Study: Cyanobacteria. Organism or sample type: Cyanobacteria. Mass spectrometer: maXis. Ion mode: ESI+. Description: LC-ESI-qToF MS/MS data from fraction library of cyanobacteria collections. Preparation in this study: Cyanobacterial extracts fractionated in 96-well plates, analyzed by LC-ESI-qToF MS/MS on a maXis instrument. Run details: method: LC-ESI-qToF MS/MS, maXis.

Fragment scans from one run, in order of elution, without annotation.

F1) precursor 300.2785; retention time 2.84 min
300.278 , 100
298.306 , 6
298.155 , 6
298.126 , 6
285.924 , 7
282.134 , 6
263.732 , 6
258.062 , 7
257.905 , 7
238.116 , 6
236.206 , 6
225.009 , 7
222.152 , 6
221.109 , 10
220.102 , 11
219.099 , 16
197.073 , 7
195.036 , 7
184.966 , 6
180.986 , 6
173.161 , 6
171.132 , 6
168.027 , 6
160.036 , 7
150.970 , 7
143.089 , 7
140.143 , 11
127.047 , 7

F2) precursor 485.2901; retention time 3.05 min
485.286 , 52
482.933 , 45
470.277 , 52
467.282 , 34
466.311 , 64
466.074 , 34
455.020 , 41
452.265 , 42
443.001 , 34
442.867 , 38
438.922 , 39
430.304 , 35
414.887 , 39
413.385 , 34
413.268 , 100
410.905 , 34
400.836 , 44
399.721 , 34
330.887 , 35
311.133 , 38
293.906 , 39
288.986 , 45
241.918 , 42
241.188 , 41
232.092 , 34
179.101 , 42
153.897 , 34
100.074 , 43

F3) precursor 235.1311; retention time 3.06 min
235.131 , 100
227.011 , 6
218.986 , 7
217.167 , 7
203.071 , 7
194.117 , 6
193.054 , 6
192.938 , 7
191.054 , 7
190.087 , 6
188.018 , 8
187.922 , 6
178.109 , 6
178.064 , 7
175.020 , 6
174.073 , 9
168.980 , 6
163.003 , 7
162.034 , 6
154.908 , 6
151.071 , 6
137.096 , 8
135.060 , 6
134.980 , 8
133.996 , 7
121.911 , 6
117.071 , 10
98.077 , 7

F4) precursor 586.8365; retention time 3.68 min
586.836 , 84
584.833 , 100
581.554 , 10
520.418 , 9
507.927 , 12
505.926 , 14
466.379 , 9
465.923 , 8
463.036 , 9
415.895 , 18
414.881 , 69
413.890 , 15
412.884 , 81
411.880 , 10
410.884 , 32
402.998 , 9
386.886 , 26
384.888 , 24
383.895 , 11
382.890 , 11
377.917 , 9
333.958 , 13
331.961 , 11
330.961 , 12
305.969 , 15
303.972 , 14
243.800 , 11
186.962 , 10

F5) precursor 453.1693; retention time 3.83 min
453.168 , 100
435.292 , 3
426.262 , 3
418.877 , 5
406.112 , 4
398.821 , 4
392.889 , 4
390.896 , 4
388.197 , 4
383.026 , 3
381.384 , 4
373.215 , 4
360.226 , 3
358.973 , 4
350.885 , 4
340.216 , 3
336.890 , 4
322.930 , 3
320.958 , 3
313.204 , 4
302.075 , 4
300.900 , 3
292.903 , 4
289.171 , 4
260.106 , 4
226.130 , 4
207.106 , 4
178.051 , 4

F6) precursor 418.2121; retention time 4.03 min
418.208 , 100
400.266 , 8
371.434 , 11
368.009 , 7
365.428 , 8
359.170 , 8
356.249 , 7
347.056 , 10
343.226 , 8
339.937 , 11
338.226 , 9
332.412 , 7
327.975 , 7
327.269 , 7
323.299 , 7
321.737 , 8
307.224 , 8
302.900 , 8
298.874 , 9
293.936 , 9
293.176 , 7
282.958 , 8
268.246 , 8
264.141 , 9
263.120 , 7
258.959 , 12
133.065 , 7
120.088 , 8

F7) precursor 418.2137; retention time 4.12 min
418.212 , 100
407.332 , 2
393.872 , 2
384.820 , 2
380.879 , 1
371.886 , 2
363.065 , 1
362.697 , 2
361.032 , 2
356.929 , 2
355.865 , 2
353.433 , 2
351.393 , 2
348.875 , 2
336.949 , 2
327.002 , 2
318.126 , 1
307.999 , 1
307.227 , 1
292.879 , 2
249.977 , 2
249.106 , 2
241.995 , 1
187.792 , 2
181.027 , 2
165.022 , 2
122.057 , 1
47.930 , 2

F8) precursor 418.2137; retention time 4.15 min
418.211 , 100
416.337 , 2
406.979 , 2
400.226 , 2
395.866 , 2
392.229 , 2
382.232 , 3
369.901 , 2
367.291 , 2
365.957 , 2
361.417 , 2
357.941 , 2
354.009 , 2
351.949 , 2
349.098 , 2
347.909 , 2
339.254 , 2
320.873 , 2
312.173 , 2
277.298 , 2
241.126 , 1
240.987 , 2
217.813 , 2
204.801 , 2
202.033 , 2
183.205 , 2
146.100 , 2
129.068 , 2

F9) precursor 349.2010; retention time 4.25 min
349.200 , 100
347.243 , 12
347.212 , 8
347.175 , 15
347.151 , 14
323.896 , 8
317.282 , 9
317.080 , 8
313.074 , 10
309.247 , 12
305.246 , 9
302.896 , 8
293.043 , 11
289.114 , 9
269.139 , 10
268.947 , 10
262.936 , 11
259.943 , 9
256.881 , 9
236.984 , 8
230.968 , 8
221.109 , 10
220.943 , 10
180.981 , 8
162.143 , 12
140.013 , 8
127.079 , 11
123.075 , 9

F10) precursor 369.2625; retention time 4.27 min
369.262 , 100
351.255 , 24
342.407 , 8
333.000 , 10
312.271 , 8
308.058 , 8
296.188 , 15
295.274 , 7
295.188 , 55
294.930 , 8
293.205 , 7
290.930 , 9
283.194 , 20
282.940 , 8
269.939 , 8
259.837 , 8
255.966 , 8
254.179 , 18
250.030 , 7
240.996 , 8
226.118 , 9
215.034 , 8
199.084 , 8
188.925 , 8
152.950 , 8
127.922 , 11
98.034 , 8
85.995 , 9

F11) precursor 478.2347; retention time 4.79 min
478.235 , 100
476.295 , 8
456.932 , 8
428.864 , 8
422.969 , 7
420.970 , 7
415.954 , 7
415.390 , 8
412.365 , 6
401.389 , 7
399.004 , 10
398.226 , 9
397.479 , 7
388.460 , 7
385.043 , 7
382.365 , 8
379.874 , 8
354.886 , 7
350.901 , 8
336.062 , 8
321.087 , 7
318.841 , 9
288.164 , 10
190.120 , 7
186.934 , 7
178.202 , 6
166.098 , 8
153.051 , 6

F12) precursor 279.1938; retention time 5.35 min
279.195 , 100
277.213 , 6
277.174 , 21
275.198 , 6
267.913 , 6
264.236 , 7
259.962 , 6
258.895 , 6
254.948 , 9
245.227 , 16
241.160 , 6
236.947 , 12
236.090 , 5
220.119 , 7
219.101 , 7
195.142 , 6
193.970 , 6
187.149 , 6
176.006 , 6
173.137 , 6
167.107 , 6
162.975 , 7
161.141 , 6
145.149 , 7
145.106 , 6
141.129 , 5
135.118 , 5
134.111 , 6

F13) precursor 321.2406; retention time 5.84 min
321.241 , 100
319.225 , 24
319.184 , 15
319.151 , 12
318.233 , 6
314.138 , 8
308.921 , 9
305.239 , 6
303.249 , 8
301.954 , 7
296.696 , 6
292.195 , 7
289.171 , 6
277.208 , 7
277.175 , 8
242.284 , 6
241.015 , 7
237.125 , 6
227.110 , 6
214.914 , 6
201.021 , 8
198.033 , 8
197.143 , 7
181.981 , 7
172.959 , 8
158.020 , 6
143.079 , 7
142.015 , 6

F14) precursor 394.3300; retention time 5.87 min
394.328 , 100
392.311 , 12
392.236 , 5
381.135 , 6
377.221 , 6
369.940 , 5
350.032 , 6
341.215 , 6
333.167 , 5
328.919 , 5
321.376 , 6
317.210 , 5
315.194 , 6
313.387 , 5
308.876 , 5
285.181 , 5
283.835 , 6
264.196 , 5
242.925 , 6
226.151 , 6
218.136 , 6
216.059 , 5
214.016 , 6
201.066 , 5
183.119 , 5
171.121 , 7
150.028 , 5
127.996 , 6

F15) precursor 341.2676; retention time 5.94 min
341.265 , 100
339.288 , 5
339.133 , 3
338.118 , 4
337.914 , 3
336.225 , 3
332.270 , 3
330.878 , 4
328.219 , 3
321.168 , 3
314.102 , 4
305.986 , 4
301.902 , 3
292.103 , 5
285.154 , 3
282.897 , 3
279.100 , 4
272.907 , 3
263.122 , 3
257.148 , 3
242.921 , 4
236.062 , 3
226.085 , 4
224.916 , 3
211.963 , 3
173.134 , 3
138.896 , 4
109.039 , 3

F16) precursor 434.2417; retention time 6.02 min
434.242 , 100
432.228 , 46
423.731 , 7
409.283 , 8
409.230 , 5
392.830 , 6
390.219 , 6
389.901 , 5
385.156 , 5
378.130 , 7
375.919 , 5
367.233 , 6
339.177 , 7
338.899 , 6
336.901 , 6
336.675 , 6
336.189 , 6
321.236 , 7
321.158 , 6
320.901 , 5
307.042 , 6
288.931 , 7
281.753 , 5
256.217 , 6
227.974 , 6
208.974 , 8
205.105 , 7
135.053 , 5

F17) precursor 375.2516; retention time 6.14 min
375.251 , 100
373.267 , 8
373.214 , 12
372.727 , 9
362.947 , 8
360.196 , 6
358.890 , 6
354.938 , 6
354.672 , 8
348.221 , 7
347.879 , 7
335.194 , 6
335.157 , 6
329.020 , 7
318.869 , 8
318.172 , 6
301.134 , 7
262.216 , 9
255.921 , 7
252.096 , 6
217.008 , 7
204.134 , 6
177.987 , 6
141.129 , 8
139.035 , 8
78.090 , 10

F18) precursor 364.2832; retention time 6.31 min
364.281 , 100
362.261 , 13
347.281 , 15
346.272 , 24
324.279 , 8
318.211 , 9
307.960 , 10
306.938 , 11
300.897 , 8
282.904 , 7
262.182 , 20
262.026 , 8
249.169 , 7
234.189 , 8
226.148 , 8
222.144 , 21
210.144 , 8
208.132 , 28
206.116 , 8
194.155 , 15
193.214 , 8
193.144 , 59
192.134 , 16
167.076 , 7
164.102 , 9
157.104 , 8
136.082 , 11
108.043 , 7

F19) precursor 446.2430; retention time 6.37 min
446.245 , 100
438.792 , 9
429.342 , 8
427.866 , 11
427.245 , 8
425.223 , 6
416.685 , 7
414.234 , 9
393.391 , 8
377.349 , 8
375.238 , 8
364.278 , 5
358.125 , 7
352.920 , 9
346.244 , 7
338.115 , 8
335.300 , 9
335.198 , 7
319.868 , 7
281.877 , 6
276.136 , 7

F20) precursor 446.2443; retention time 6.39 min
446.243 , 100
444.359 , 4
439.667 , 3
427.358 , 6
425.260 , 3
410.274 , 4
397.883 , 4
392.104 , 3
388.883 , 4
386.273 , 4
382.274 , 3
376.243 , 3
375.254 , 3
375.094 , 3
373.426 , 4
368.898 , 3
365.222 , 3
363.330 , 3
349.183 , 3
334.283 , 3
331.226 , 4
324.204 , 3
253.121 , 3
242.925 , 4
214.914 , 3
210.115 , 3
203.149 , 3
171.038 , 3

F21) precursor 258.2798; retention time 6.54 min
258.279 , 100
256.309 , 11
256.265 , 9
253.954 , 6
249.140 , 7
240.264 , 6
234.943 , 11
233.057 , 5
227.131 , 7
222.110 , 8
218.937 , 6
218.076 , 7
213.217 , 6
207.174 , 5
204.934 , 6
200.928 , 7
199.942 , 6
197.977 , 6
196.108 , 6
189.164 , 8
187.985 , 5
177.162 , 6
176.125 , 6
175.110 , 7
149.064 , 6
142.020 , 7
140.152 , 5
123.121 , 6

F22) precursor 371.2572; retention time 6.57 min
371.254 , 100
369.272 , 28
368.318 , 30
353.308 , 34
352.307 , 23
351.288 , 21
336.295 , 21
335.296 , 22
327.845 , 26
317.325 , 22
309.366 , 26
301.222 , 23
293.177 , 25
290.910 , 21
272.901 , 25
271.322 , 27
243.083 , 29
232.911 , 24
220.066 , 27
215.063 , 26
211.885 , 37
198.958 , 29
169.122 , 29
116.067 , 23
110.010 , 34
109.101 , 22

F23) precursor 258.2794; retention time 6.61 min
258.278 , 100
256.264 , 9
255.797 , 8
250.153 , 7
248.940 , 8
240.261 , 7
239.131 , 8
235.158 , 8
227.140 , 8
222.146 , 10
220.099 , 7
219.104 , 10
218.842 , 7
215.034 , 7
213.080 , 8
207.166 , 9
201.169 , 8
198.919 , 8
198.229 , 7
179.965 , 7
179.069 , 9
165.165 , 9
153.059 , 8
151.112 , 8
149.130 , 8
143.144 , 10
137.094 , 8
109.102 , 8

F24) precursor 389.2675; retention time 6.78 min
389.264 , 100
387.190 , 7
384.184 , 8
373.319 , 8
373.281 , 7
368.196 , 7
358.883 , 6
352.869 , 6
349.284 , 9
342.761 , 6
333.301 , 6
330.267 , 8
302.211 , 7
290.215 , 8
289.141 , 6
263.097 , 6
262.216 , 8
261.207 , 28
250.185 , 7
233.182 , 6
218.948 , 7
181.011 , 7
164.105 , 6
150.021 , 7
149.021 , 16
144.158 , 9
113.125 , 7
70.992 , 7

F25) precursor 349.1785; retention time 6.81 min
349.178 , 100
334.286 , 8
333.296 , 38
332.292 , 10
328.277 , 7
326.951 , 7
315.267 , 8
314.378 , 6
304.206 , 5
277.217 , 7
270.323 , 8
264.231 , 6
264.202 , 6
251.120 , 6
237.732 , 5
215.174 , 5
212.201 , 6
208.169 , 8
203.890 , 5
201.157 , 5
184.163 , 6
164.156 , 6
152.104 , 10
151.096 , 21
121.099 , 7
113.131 , 5
113.059 , 6
107.094 , 7

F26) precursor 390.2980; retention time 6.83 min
373.290 , 40
372.290 , 42
368.058 , 16
333.320 , 13
331.114 , 13
319.203 , 14
312.258 , 15
311.252 , 14
303.211 , 18
302.208 , 91
294.209 , 25
293.205 , 22
290.204 , 19
263.181 , 49
262.178 , 95
261.202 , 100
258.187 , 13
250.178 , 23
234.146 , 15
227.227 , 13
224.770 , 18
222.191 , 16
221.172 , 20
206.116 , 15
167.039 , 15
165.122 , 16
149.022 , 35
136.075 , 13

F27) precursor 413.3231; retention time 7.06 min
413.324 , 100
411.352 , 6
411.211 , 9
410.242 , 5
403.938 , 6
399.343 , 6
397.368 , 7
396.710 , 6
395.807 , 7
389.258 , 6
387.896 , 5
382.832 , 5
381.665 , 7
378.874 , 7
351.912 , 5
347.249 , 5
341.863 , 6
333.295 , 6
321.112 , 6
303.242 , 5
281.143 , 6
245.055 , 6
239.171 , 6
212.230 , 7
177.128 , 6
162.945 , 5
161.098 , 7
144.036 , 5

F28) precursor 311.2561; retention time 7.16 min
311.256 , 100
309.199 , 18
309.133 , 5
301.733 , 4
300.193 , 4
292.022 , 6
291.903 , 5
286.929 , 4
285.299 , 4
285.175 , 5
284.691 , 7
284.268 , 5
282.275 , 6
280.262 , 8
274.224 , 5
268.164 , 4
265.955 , 5
259.279 , 5
255.139 , 4
253.099 , 5
252.915 , 7
235.131 , 4
226.956 , 4
214.191 , 6
200.038 , 4
197.019 , 5
175.133 , 7
145.060 , 6

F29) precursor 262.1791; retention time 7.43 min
262.179 , 100
253.086 , 4
248.162 , 4
242.835 , 5
238.949 , 5
238.112 , 5
219.092 , 4
217.141 , 6
212.099 , 4
208.900 , 5
198.137 , 5
197.093 , 5
192.941 , 4
190.980 , 4
183.009 , 5
181.089 , 5
180.986 , 5
180.952 , 4
171.017 , 4
163.092 , 4
162.970 , 5
152.948 , 4
130.968 , 4
126.047 , 5
112.073 , 4
109.918 , 5
45.958 , 5

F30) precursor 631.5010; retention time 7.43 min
598.402 , 3
533.297 , 3
448.282 , 3
436.877 , 4
416.186 , 3
393.309 , 12
392.313 , 68
350.379 , 4
277.179 , 5
264.182 , 5
263.180 , 22
263.125 , 9
262.179 , 100
262.068 , 3
242.293 , 3
233.824 , 3
224.156 , 3
222.185 , 3
202.897 , 3
197.846 , 3
192.140 , 4
190.999 , 4
180.104 , 3
164.100 , 3
163.013 , 3
154.154 , 4
123.913 , 3
104.065 , 4

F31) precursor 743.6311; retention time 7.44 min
657.702 , 5
604.430 , 4
575.504 , 4
473.204 , 4
442.875 , 5
392.311 , 20
378.134 , 4
377.330 , 7
376.316 , 29
375.307 , 31
374.302 , 100
371.306 , 4
370.305 , 4
369.302 , 6
368.765 , 4
336.309 , 5
331.263 , 4
327.777 , 4
302.283 , 5
282.148 , 4
262.178 , 7
216.921 , 4
212.784 , 5
192.140 , 4
191.140 , 4
177.173 , 6
142.161 , 5
105.075 , 5

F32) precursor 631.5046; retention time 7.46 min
606.109 , 7
585.117 , 9
571.785 , 6
551.191 , 8
534.888 , 9
524.796 , 8
508.308 , 7
426.850 , 6
410.093 , 7
393.319 , 21
392.311 , 93
374.302 , 9
367.222 , 6
362.887 , 8
356.903 , 7
297.105 , 6
296.878 , 7
273.888 , 7
273.098 , 9
264.134 , 7
263.182 , 14
263.123 , 13
262.179 , 100
217.047 , 9
190.128 , 6
180.947 , 7
133.037 , 10
116.130 , 6

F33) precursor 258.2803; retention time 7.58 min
258.278 , 100
256.263 , 14
254.952 , 7
243.167 , 7
241.139 , 6
239.199 , 7
234.159 , 8
231.181 , 6
228.215 , 6
217.088 , 9
215.011 , 6
208.167 , 9
199.790 , 7
198.928 , 6
190.170 , 8
179.123 , 9
165.163 , 7
162.905 , 6
144.015 , 7
136.027 , 7
135.114 , 7
129.075 , 9
112.120 , 8
107.967 , 8
105.073 , 9
99.949 , 9
98.851 , 7
86.117 , 6

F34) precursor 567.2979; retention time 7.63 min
567.295 , 100
565.285 , 6
540.315 , 6
539.316 , 10
539.262 , 13
538.295 , 7
494.267 , 6
466.542 , 6
466.242 , 9
452.224 , 6
451.208 , 7
440.247 , 7
439.249 , 9
438.249 , 6
437.192 , 6
435.222 , 6
416.839 , 6
371.223 , 6
369.277 , 6
362.929 , 5
311.266 , 7
310.221 , 5
301.208 , 7
294.949 , 6
250.938 , 5
226.951 , 6
169.198 , 6
158.964 , 7

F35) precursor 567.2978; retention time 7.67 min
567.296 , 100
565.294 , 2
560.518 , 1
541.284 , 2
540.296 , 2
540.274 , 2
539.286 , 4
538.290 , 1
538.252 , 2
537.287 , 1
536.279 , 2
525.278 , 2
522.257 , 2
521.252 , 2
519.302 , 1
511.270 , 2
509.290 , 1
509.258 , 2
466.244 , 2
465.223 , 2
452.249 , 2
452.212 , 2
451.210 , 2
439.246 , 2
438.238 , 2
263.125 , 2
226.953 , 1
226.142 , 1

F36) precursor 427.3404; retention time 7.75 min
427.340 , 100
425.284 , 6
422.061 , 4
396.309 , 5
393.355 , 4
381.038 , 5
379.331 , 4
353.410 , 5
349.210 , 4
342.124 , 6
335.788 , 4
323.896 , 4
309.272 , 4
302.892 , 4
299.091 , 4
289.919 , 4
288.921 , 17
287.138 , 4
263.162 , 4
235.128 , 4
226.951 , 8
226.001 , 5
220.939 , 8
219.095 , 5
203.021 , 4
183.065 , 4
150.130 , 4
135.049 , 4

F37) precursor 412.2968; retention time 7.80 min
412.295 , 36
410.459 , 3
410.302 , 3
409.766 , 3
409.281 , 3
404.822 , 3
378.330 , 6
377.320 , 28
376.318 , 100
373.173 , 3
368.860 , 4
340.311 , 3
334.793 , 3
333.134 , 3
325.266 , 3
313.877 , 3
300.172 , 3
298.354 , 3
283.131 , 3
257.031 , 2
240.885 , 3
234.189 , 3
230.240 , 3
217.137 , 3
172.049 , 2
148.123 , 3
107.042 , 4
95.858 , 3

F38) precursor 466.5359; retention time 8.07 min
466.534 , 100
464.872 , 6
464.773 , 6
464.447 , 5
441.144 , 5
431.982 , 5
418.882 , 5
416.196 , 6
411.191 , 6
408.845 , 5
406.847 , 5
382.980 , 5
373.716 , 5
367.303 , 5
357.035 , 6
353.270 , 13
288.925 , 5
279.350 , 5
271.273 , 5
266.917 , 5
242.284 , 5
233.094 , 5
226.948 , 5
209.053 , 6
205.117 , 5
187.116 , 5
105.073 , 6
78.039 , 5

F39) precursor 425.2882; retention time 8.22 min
425.286 , 100
423.363 , 8
423.245 , 9
422.363 , 7
417.233 , 9
406.152 , 8
404.085 , 7
398.178 , 7
397.832 , 8
396.947 , 7
382.209 , 7
379.835 , 8
362.432 , 7
359.049 , 7
356.914 , 12
345.874 , 7
308.866 , 8
288.922 , 20
252.928 , 8
250.166 , 7
239.928 , 10
220.934 , 8
218.921 , 8
179.115 , 8
159.131 , 7
148.079 , 8
128.957 , 7
69.883 , 7

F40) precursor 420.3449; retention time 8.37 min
420.345 , 100
418.323 , 8
418.186 , 5
417.263 , 6
403.340 , 8
402.328 , 7
399.255 , 5
367.852 , 6
365.212 , 6
302.028 , 5
292.214 , 6
291.211 , 26
290.208 , 75
289.199 , 15
279.212 , 7
278.211 , 9
266.212 , 5
264.186 , 9
255.244 , 5
250.207 , 8
249.209 , 8
220.169 , 15
205.160 , 6
196.892 , 5
192.103 , 10
191.176 , 6
189.161 , 5
149.025 , 7

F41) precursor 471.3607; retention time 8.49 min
471.359 , 100
468.784 , 7
468.536 , 7
468.306 , 6
467.548 , 6
465.485 , 6
463.799 , 6
455.338 , 6
449.053 , 7
423.238 , 5
417.148 , 6
409.162 , 6
390.325 , 6
376.321 , 6
360.835 , 6
355.246 , 6
354.088 , 6
350.308 , 5
350.192 , 6
348.845 , 6
339.289 , 10
337.303 , 5
303.118 , 7
288.073 , 6
280.129 , 8
241.296 , 5
226.945 , 6
158.970 , 7

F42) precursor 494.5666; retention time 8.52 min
494.566 , 100
492.536 , 4
492.387 , 5
492.295 , 8
487.230 , 6
483.678 , 4
470.247 , 5
436.727 , 4
417.759 , 5
398.174 , 5
391.215 , 5
378.219 , 5
375.256 , 4
330.279 , 6
327.197 , 4
289.934 , 4
289.104 , 5
288.921 , 13
277.169 , 4
263.120 , 5
251.067 , 5
235.131 , 5
232.098 , 4
227.074 , 6
226.948 , 14
222.912 , 5
165.012 , 5
162.009 , 4

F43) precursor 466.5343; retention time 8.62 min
466.533 , 100
464.357 , 3
464.225 , 5
446.266 , 4
431.370 , 4
422.851 , 4
421.151 , 3
419.828 , 3
418.162 , 4
411.724 , 3
401.023 , 4
398.930 , 6
393.676 , 3
387.971 , 4
382.883 , 3
381.362 , 3
352.977 , 3
340.283 , 3
333.782 , 4
318.120 , 3
305.038 , 3
263.220 , 4
249.182 , 4
220.988 , 4
218.857 , 4
190.118 , 4
109.108 , 3
107.082 , 4

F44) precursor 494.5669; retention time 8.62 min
494.565 , 100
491.488 , 7
469.355 , 6
443.353 , 8
427.318 , 7
425.910 , 6
420.057 , 6
377.195 , 6
370.284 , 7
356.907 , 6
340.283 , 6
293.913 , 6
289.924 , 7
288.920 , 12
288.841 , 7
287.088 , 6
279.101 , 7
271.083 , 6
235.101 , 6
224.998 , 6
120.879 , 6

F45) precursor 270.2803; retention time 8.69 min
270.279 , 100
268.262 , 3
263.049 , 2
250.934 , 3
249.889 , 3
247.168 , 3
241.129 , 4
239.167 , 2
238.270 , 3
232.936 , 3
231.845 , 3
231.147 , 3
229.214 , 3
229.145 , 3
227.116 , 3
227.071 , 2
217.149 , 3
209.144 , 3
208.095 , 3
208.072 , 3
195.103 , 3
176.985 , 3
172.164 , 2
167.038 , 3
158.965 , 2
154.045 , 3
144.849 , 3
95.090 , 3

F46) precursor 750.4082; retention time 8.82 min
733.742 , 9
712.386 , 29
711.377 , 89
710.383 , 51
710.295 , 9
709.461 , 13
709.376 , 100
706.462 , 9
701.893 , 9
694.399 , 9
693.339 , 10
670.091 , 9
643.548 , 10
628.799 , 9
575.506 , 9
553.305 , 8
481.872 , 10
392.901 , 9
353.309 , 8
339.273 , 10
243.139 , 10
227.947 , 9
222.122 , 9
203.019 , 9
195.058 , 9
181.142 , 9
158.968 , 9
157.029 , 9

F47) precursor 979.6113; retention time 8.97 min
979.607 , 100
963.629 , 12
961.741 , 9
950.657 , 9
891.526 , 11
781.496 , 16
758.701 , 9
721.422 , 16
719.401 , 11
709.429 , 11
705.382 , 9
695.406 , 10
611.377 , 8
609.587 , 9
608.335 , 10
521.158 , 9
431.174 , 9
393.378 , 10
374.181 , 9
367.130 , 9
311.073 , 9
305.920 , 9
295.087 , 10
282.238 , 9
238.054 , 10
229.087 , 8
227.046 , 9
158.966 , 8

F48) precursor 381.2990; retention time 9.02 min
381.298 , 100
379.269 , 4
378.424 , 7
378.289 , 5
373.292 , 5
366.334 , 4
365.347 , 4
364.276 , 4
363.653 , 6
363.320 , 5
360.261 , 4
349.217 , 4
347.334 , 5
340.870 , 5
339.233 , 4
293.016 , 4
252.181 , 5
239.220 , 4
183.108 , 4
179.088 , 5
167.187 , 5
145.058 , 4
141.158 , 4
132.993 , 6
113.134 , 5
111.122 , 5
109.101 , 16
107.086 , 5

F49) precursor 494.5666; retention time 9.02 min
494.566 , 100
492.553 , 6
482.824 , 4
474.347 , 4
469.263 , 4
437.176 , 4
424.899 , 4
424.358 , 4
423.335 , 4
418.237 , 4
382.300 , 6
381.296 , 11
378.827 , 4
356.906 , 3
356.277 , 4
294.944 , 5
288.922 , 8
285.128 , 3
282.048 , 4
270.313 , 4
250.084 , 4
242.285 , 6
242.277 , 6
226.949 , 4
220.938 , 4
158.965 , 4
156.030 , 5
138.063 , 4

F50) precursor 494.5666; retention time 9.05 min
494.565 , 100
492.541 , 6
471.681 , 5
471.231 , 5
459.297 , 5
455.347 , 4
430.233 , 6
424.350 , 5
390.152 , 7
381.298 , 7
380.910 , 5
379.176 , 6
362.933 , 5
288.917 , 15
284.933 , 4
283.172 , 5
281.052 , 4
270.317 , 10
242.280 , 6
226.951 , 4
220.933 , 6
161.133 , 6
158.965 , 5
133.085 , 5

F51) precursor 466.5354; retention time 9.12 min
466.535 , 100
464.992 , 6
464.275 , 4
463.491 , 5
443.344 , 6
354.309 , 5
353.298 , 5
343.347 , 5
297.709 , 5
291.257 , 6
270.308 , 5
242.286 , 6
226.945 , 6
200.948 , 7
162.945 , 5
135.058 , 7
129.061 , 5
111.117 , 6
